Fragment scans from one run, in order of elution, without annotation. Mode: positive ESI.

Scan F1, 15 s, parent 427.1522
74.0997/6.39;134.0190/7.76;177.0618/23.60;191.0770/100.00;192.0786/7.68;200.0404/21.77;202.8960/6.32;216.9203/7.53;359.1694/10.96;370.0975/7.00

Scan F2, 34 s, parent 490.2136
110.0746/15.56;130.0490/18.54;133.0625/17.64;189.0869/24.00;203.1030/100.00;217.0796/60.84;235.1186/31.52;244.0880/15.31;261.1407/24.90;274.1378/15.31

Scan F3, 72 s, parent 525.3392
129.0649/14.59;129.1056/23.96;156.0997/15.00;157.1446/16.87;198.9986/19.17;244.1661/53.32;268.1245/15.21;294.1367/26.05;322.1680/14.38;341.2162/100.00

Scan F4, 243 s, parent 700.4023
198.1237/10.23;211.1447/32.84;226.1193/31.54;229.1556/11.09;244.1298/11.35;391.1971/100.00;392.2013/27.95;393.2018/18.10;490.2668/9.38;700.3991/54.00

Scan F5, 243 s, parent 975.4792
229.1527/33.79;230.1143/14.01;302.1556/14.65;376.2224/15.89;530.2892/20.40;650.2778/34.18;860.4099/21.52;861.4116/14.65;972.4867/13.65;975.4783/100.00

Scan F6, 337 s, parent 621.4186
149.0093/14.09;158.2031/14.09;166.9805/15.49;244.0434/14.55;374.9588/14.55;455.9918/16.20;477.9895/14.78;513.0131/14.55;613.9474/15.49;621.4177/100.00

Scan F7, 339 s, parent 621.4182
102.0650/9.65;113.9332/7.69;361.9205/7.56;378.0636/8.08;417.2861/7.56;449.9496/7.17;523.3662/7.95;563.2741/8.08;573.2208/8.47;621.4168/100.00

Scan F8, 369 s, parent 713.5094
280.2598/5.61;281.7931/4.12;282.2817/21.83;283.2798/9.67;297.2900/12.92;299.3036/100.00;300.3083/29.64;331.0702/4.18;437.1930/6.49;438.1980/4.40

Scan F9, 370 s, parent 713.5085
117.0886/6.52;126.1410/5.97;177.0613/4.74;280.2658/7.55;282.2809/19.29;283.2787/15.37;297.2914/4.67;299.3057/100.00;300.3072/23.68;437.1920/8.72

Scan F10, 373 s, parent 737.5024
146.0920/8.73;175.0304/7.48;306.2790/8.28;307.2776/12.36;323.3050/46.48;324.3115/9.86;437.1938/28.69;438.1946/15.20;444.1528/9.41;737.5000/100.00

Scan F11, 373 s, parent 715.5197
117.0920/20.13;176.1315/13.71;282.2771/14.77;284.2075/13.06;299.3047/100.00;300.3143/15.20;337.2404/14.56;438.8272/12.85;467.5457/17.99;649.0109/15.20

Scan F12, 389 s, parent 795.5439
169.0233/9.53;284.2912/10.05;337.2330/10.05;382.2257/9.88;496.7532/10.74;580.0461/9.70;593.0015/11.96;635.1586/9.53;678.1158/9.88;795.5444/100.00

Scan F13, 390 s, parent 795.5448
141.0002/10.55;146.0490/12.98;175.1569/12.98;518.8192/12.37;522.9252/11.77;567.4904/10.55;600.2665/15.01;618.1160/11.36;704.2368/13.18;795.5468/100.00

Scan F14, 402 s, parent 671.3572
311.2115/15.98;315.1034/16.44;333.1165/15.53;347.3030/37.21;348.3043/34.94;349.3158/100.00;349.3910/15.98;379.2472/22.14;602.5270/17.35;671.3620/60.94

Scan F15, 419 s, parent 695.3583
252.0574/15.86;294.1114/15.43;327.3366/15.43;336.3236/16.06;341.3542/19.03;524.9898/15.22;525.2274/100.00;526.2327/30.66;530.7950/15.43;695.3590/52.00

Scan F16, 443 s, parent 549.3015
104.9927/12.04;168.0066/8.33;213.0375/9.92;298.1552/8.60;316.7244/8.20;316.9473/10.58;379.1683/100.00;380.1690/10.45;482.1785/10.58;549.2971/10.05

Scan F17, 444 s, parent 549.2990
102.0688/7.32;104.9945/10.14;107.0836/7.77;233.1114/13.17;378.3025/7.32;379.1700/100.00;379.2482/8.00;380.1668/26.03;381.1787/11.49;549.3018/9.01

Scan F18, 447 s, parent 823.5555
527.3199/100.00;528.3239/29.22;529.3231/10.71

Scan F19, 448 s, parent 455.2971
86.0947/12.79;157.0820/13.65;158.0427/12.79;189.0172/14.07;211.1382/17.70;216.9227/13.65;267.1548/59.08;298.2374/17.27;383.2134/13.22;455.2962/100.00

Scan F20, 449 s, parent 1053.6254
176.0628/7.41;345.7665/9.69;379.1637/8.89;546.2866/10.60;549.2991/100.00;550.3040/32.28;551.3163/7.87;561.2871/12.08;562.3016/8.33;563.2919/7.64

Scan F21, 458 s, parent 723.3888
176.0653/10.86;185.1939/13.16;245.0995/12.50;525.2245/100.00;526.2238/33.06;543.2374/11.18;553.2618/24.01;554.2615/10.69;685.4339/14.15;723.3839/36.01

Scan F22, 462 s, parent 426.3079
85.0668/48.63;90.0628/45.21;95.0869/47.27;299.2519/72.61;299.3165/45.21;301.1111/100.00;324.3260/65.77;327.2839/52.05;340.6660/44.53;385.1832/46.58

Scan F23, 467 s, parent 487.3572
162.0521/13.05;167.0193/11.89;174.0724/14.92;213.0209/13.28;270.0785/15.38;286.9633/15.84;316.9946/12.82;317.1928/13.76;329.7813/17.02;487.3599/100.00

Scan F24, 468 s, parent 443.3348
85.0303/7.96;102.0932/7.96;123.1210/8.69;130.1060/8.25;174.8757/8.11;179.1177/8.39;242.0228/7.81;267.9815/7.67;433.2575/7.96;443.3316/100.00

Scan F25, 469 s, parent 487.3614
115.0330/7.78;273.1183/9.05;277.0551/8.06;300.1914/7.92;321.2342/8.20;335.3055/8.77;338.3701/10.19;342.3972/7.50;439.0365/8.20;487.3596/100.00

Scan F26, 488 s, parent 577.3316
104.9948/8.29;149.0173/12.76;233.1154/11.23;261.1385/12.98;379.1693/100.00;380.1693/20.29;381.1753/14.94;407.2019/66.31;408.2104/7.96;577.3360/23.23

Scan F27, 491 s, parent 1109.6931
175.0332/9.31;311.2614/8.88;419.2212/8.88;513.0440/8.74;549.4956/19.63;577.3335/100.00;578.3369/34.23;580.3440/8.45;736.2396/8.59;926.5419/9.74

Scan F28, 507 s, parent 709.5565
213.7841/9.42;218.7863/7.71;288.0041/8.08;353.2653/100.00;354.2704/15.42;379.2783/61.91;380.2849/22.28;381.2941/8.20;519.2585/7.83;662.6297/7.83

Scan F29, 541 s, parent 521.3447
140.0723/14.39;237.1496/28.96;307.1873/22.02;308.1918/17.41;309.7028/15.45;351.2169/20.96;379.2440/47.24;380.2395/15.99;409.1840/14.39;521.3467/100.00

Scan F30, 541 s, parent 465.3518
133.0865/20.31;184.1409/18.46;184.8943/17.85;250.1447/17.54;250.1848/20.31;254.2215/21.85;278.1446/16.61;406.3419/16.31;415.4528/19.08;465.3537/100.00

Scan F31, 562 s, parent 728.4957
175.1338/10.96;186.1225/21.19;200.1159/11.87;244.1645/7.71;472.8950/8.01;589.5099/10.24;591.5280/12.37;685.4352/100.00;686.4388/31.45;726.5033/19.47

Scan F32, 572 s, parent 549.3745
165.0556/35.45;183.0636/43.99;243.0843/29.74;265.0667/42.72;335.2178/41.46;379.2478/62.01;408.2753/29.42;439.2383/28.49;546.3772/27.86;549.3758/100.00

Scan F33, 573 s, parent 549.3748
184.8887/9.42;201.0820/10.21;237.1440/15.94;298.3490/9.42;335.2208/22.55;351.2151/9.91;379.2454/24.39;380.2556/10.98;407.2781/21.57;549.3763/100.00

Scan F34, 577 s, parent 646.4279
223.0980/31.20;225.1091/13.29;234.1471/17.02;280.1525/46.80;318.1646/13.48;474.2942/17.72;586.4089/26.42;613.5874/13.65;644.4093/21.28;646.4286/100.00

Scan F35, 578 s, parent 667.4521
87.0437/72.17;203.1267/100.00;229.1422/72.17;233.1793/80.86;273.1970/86.96;341.1988/91.31;379.7624/77.39;664.4556/89.55;664.9427/77.39;665.5811/95.65

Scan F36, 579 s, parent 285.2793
115.0565/16.82;115.9602/12.05;118.0676/13.40;138.9027/11.59;175.0618/100.00;186.0573/43.63;186.0884/10.91;188.0739/15.00;202.0786/15.22;268.1313/13.64

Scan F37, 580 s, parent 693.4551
126.1012/15.75;184.1706/16.71;211.0926/16.71;227.1240/15.75;437.2226/15.99;506.3460/25.54;507.3479/18.62;551.5082/27.69;691.4667/42.97;693.4553/100.00

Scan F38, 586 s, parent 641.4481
194.1263/13.92;280.1498/20.59;293.1710/26.27;298.1685/14.12;413.2597/19.60;477.3143/100.00;478.3228/25.68;638.4263/20.79;639.4182/24.12;641.4463/42.94

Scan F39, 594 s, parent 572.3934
165.1257/20.17;193.1195/27.44;230.1156/28.30;248.1207/28.86;249.1690/20.73;282.8121/20.17;433.3006/21.29;460.2641/22.69;461.3017/27.17;572.3921/100.00

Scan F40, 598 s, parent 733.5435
135.1145/12.81;239.2349/14.83;249.1314/16.63;255.1478/13.71;360.1943/13.04;384.2540/16.17;492.4303/14.61;525.3602/15.73;605.0198/14.38;733.5407/100.00

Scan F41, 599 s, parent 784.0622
117.0930/24.33;175.1316/22.97;186.1216/100.00;200.1252/20.00;215.1467/20.28;258.1605/47.83;291.2115/22.71;467.2155/19.73;505.3395/22.71;781.5793/44.34

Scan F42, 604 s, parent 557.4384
87.0460/9.17;125.1340/8.62;135.1352/8.75;141.0875/11.49;153.1252/13.40;181.1692/8.75;311.3138/9.17;515.3028/9.71;554.8694/9.71;557.4368/100.00

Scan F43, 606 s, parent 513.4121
184.8859/7.53;274.7992/4.43;292.9198/4.50;305.9669/5.61;365.7119/5.31;389.0459/4.65;403.7928/4.28;487.0978/5.24;511.3872/6.20;513.4126/100.00

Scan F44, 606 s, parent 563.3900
282.2834/23.01;310.3061/17.26;327.3234/15.49;344.2456/17.04;349.2357/39.38;379.2441/28.54;407.2852/19.91;523.3794/16.37;561.3231/68.60;563.3903/100.00

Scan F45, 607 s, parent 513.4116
211.0231/3.05;256.2641/6.04;262.1363/3.27;309.1885/4.12;378.9144/4.00;383.2258/3.10;383.6501/4.06;471.2761/3.27;497.1439/3.67;513.4121/100.00

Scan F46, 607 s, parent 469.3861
91.0523/3.31;104.9673/3.20;116.0350/3.36;133.1047/3.41;135.1214/3.41;366.9259/3.36;383.2258/3.41;467.3759/3.91;467.5377/5.29;469.3884/100.00

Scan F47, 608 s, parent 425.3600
59.0765/6.02;95.0812/6.12;98.9580/5.17;107.0900/7.29;110.1082/5.70;184.8914/13.83;242.1153/5.81;365.2029/5.28;412.1729/6.12;425.3605/100.00

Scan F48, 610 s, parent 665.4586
307.1892/23.28;335.2170/39.67;353.2312/38.75;477.3156/25.15;495.3315/24.77;523.3593/21.79;551.3257/16.94;607.3918/27.20;663.4549/17.13;665.4560/100.00

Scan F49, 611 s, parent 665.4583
157.1245/18.14;284.8072/15.03;325.1956/17.15;335.2182/17.81;353.2346/18.79;363.2487/27.61;381.2686/28.59;524.3706/16.83;551.3250/18.63;665.4587/100.00

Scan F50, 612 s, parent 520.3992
167.0648/15.58;191.1084/22.80;209.1209/28.44;250.1439/100.00;278.1368/35.45;279.1496/15.80;296.1448/32.96;409.2748/21.67;461.2356/15.80;520.3969/45.83

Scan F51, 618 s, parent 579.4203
239.1594/12.10;326.2946/11.05;332.7685/9.40;363.2463/11.87;381.2627/22.80;391.2755/13.64;409.2898/52.20;410.2891/13.75;577.4427/10.93;579.4219/100.00

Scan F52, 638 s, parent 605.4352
237.1506/12.01;391.2742/9.99;407.2722/12.59;407.3303/12.59;408.2777/19.53;427.2884/9.70;435.3054/38.65;436.3070/18.81;603.4128/26.05;605.4336/100.00

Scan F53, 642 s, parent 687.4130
116.9402/12.90;117.0919/12.37;153.1290/18.64;175.0340/11.11;352.7845/11.65;374.2690/11.65;389.3749/13.26;481.2969/11.65;682.9697/11.11;687.4144/100.00

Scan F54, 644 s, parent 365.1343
125.0961/98.34;158.9613/91.65;183.1891/89.99;184.8831/71.68;213.1100/93.31;233.1154/75.00;235.1382/89.99;262.9476/100.00;324.3514/73.34;361.8708/91.65

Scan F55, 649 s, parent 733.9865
79.0599/60.11;125.1290/48.25;157.1226/74.82;184.8905/55.94;189.0083/49.63;207.1415/51.04;216.9220/58.03;231.2027/49.63;731.4879/70.59;733.9936/100.00

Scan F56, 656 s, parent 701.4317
80.9612/8.96;86.0949/9.36;157.1422/9.22;226.9532/10.96;227.9575/9.36;242.9358/10.03;372.0694/8.69;676.1410/9.09;698.4415/9.49;701.4320/100.00

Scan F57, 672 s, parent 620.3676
107.9656/40.67;136.0583/44.83;144.0277/44.83;225.2184/39.98;318.9952/49.64;361.2119/44.13;415.2481/42.75;605.3539/40.67;618.5630/48.94;620.3674/100.00

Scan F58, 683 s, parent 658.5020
171.1628/12.60;208.9609/12.60;216.9212/12.01;225.0737/18.51;226.9614/18.51;544.3520/14.76;546.3738/24.41;547.3857/12.79;656.4858/57.86;658.5049/100.00

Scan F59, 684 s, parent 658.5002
95.0910/12.38;226.9513/12.66;258.9597/9.08;406.9673/9.49;432.2406/9.35;434.2492/12.38;544.3632/18.98;546.3722/34.25;656.4907/37.40;658.5006/100.00

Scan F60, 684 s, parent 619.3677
284.1209/18.74;288.9936/16.10;413.2393/17.68;414.9262/17.42;527.3488/16.36;539.0494/19.52;573.3629/25.85;617.3851/19.26;617.4494/19.79;619.3657/100.00

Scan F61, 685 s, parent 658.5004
207.0620/10.85;216.9216/9.11;225.0757/14.05;226.9512/10.85;434.2500/12.30;546.3813/17.25;601.4335/9.69;602.4419/7.46;656.4804/9.98;658.5005/100.00

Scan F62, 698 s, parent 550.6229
134.0204/10.16;138.1388/9.52;198.9859/10.00;255.0601/11.45;282.2854/9.84;283.2581/9.84;383.1763/18.38;391.2029/9.36;506.8543/10.49;550.6251/100.00

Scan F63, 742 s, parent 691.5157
91.0641/12.19;176.0675/20.53;451.0405/11.19;577.3665/14.69;578.3707/12.02;579.3856/18.20;580.4037/12.52;689.4506/19.70;689.5003/30.71;691.5156/100.00

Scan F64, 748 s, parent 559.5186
90.9763/43.41;95.0852/21.88;146.9104/23.27;158.9689/25.00;162.9921/21.53;226.9581/22.57;242.8492/22.22;287.0909/25.34;333.1721/22.57;559.5176/100.00

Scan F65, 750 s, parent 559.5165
158.9841/17.76;176.0632/35.52;218.9208/38.26;226.9480/73.22;284.7478/18.58;286.0206/18.04;320.9882/18.04;493.3440/20.23;557.4369/26.24;559.5176/100.00

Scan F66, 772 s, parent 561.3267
90.9774/19.69;282.2829/19.69;326.1022/20.31;357.1577/20.62;515.3246/27.08;559.3119/20.31;559.3802/100.00;559.4294/22.46;559.5171/43.38;561.3300/55.08

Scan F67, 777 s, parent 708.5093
176.0679/17.04;495.2634/52.15;496.2735/25.12;551.3256/100.00;552.3325/36.18;607.3893/87.89;608.3946/46.19;609.3890/23.62;663.4495/57.23;664.4512/30.79

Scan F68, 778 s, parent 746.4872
230.1561/20.09;495.2647/25.81;551.3277/100.00;552.3297/26.71;607.3935/65.09;608.3795/20.78;663.4551/46.12;664.4581/38.82;665.4619/22.61;685.4222/17.81

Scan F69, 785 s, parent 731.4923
120.0062/4.25;226.9484/4.89;430.8962/4.25;607.2699/4.63;685.4373/7.49;685.9099/4.57;686.4362/100.00;687.4423/71.04;688.4445/22.90

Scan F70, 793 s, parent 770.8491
90.9776/8.94;158.9629/19.58;176.0731/9.42;195.0009/12.61;226.9527/100.00;294.9436/10.77;354.8876/9.06;362.9255/53.22;430.9147/29.25;498.8975/11.75

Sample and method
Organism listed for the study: Homo sapiens
Instrument: maXis
Preparation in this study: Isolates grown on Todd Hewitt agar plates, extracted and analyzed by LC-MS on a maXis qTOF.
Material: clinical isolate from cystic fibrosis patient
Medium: Todd Hewitt agar
Project: CF Strains Todd Hewitt Agar
Keywords: Cystic fibrosis, bacterial isolates
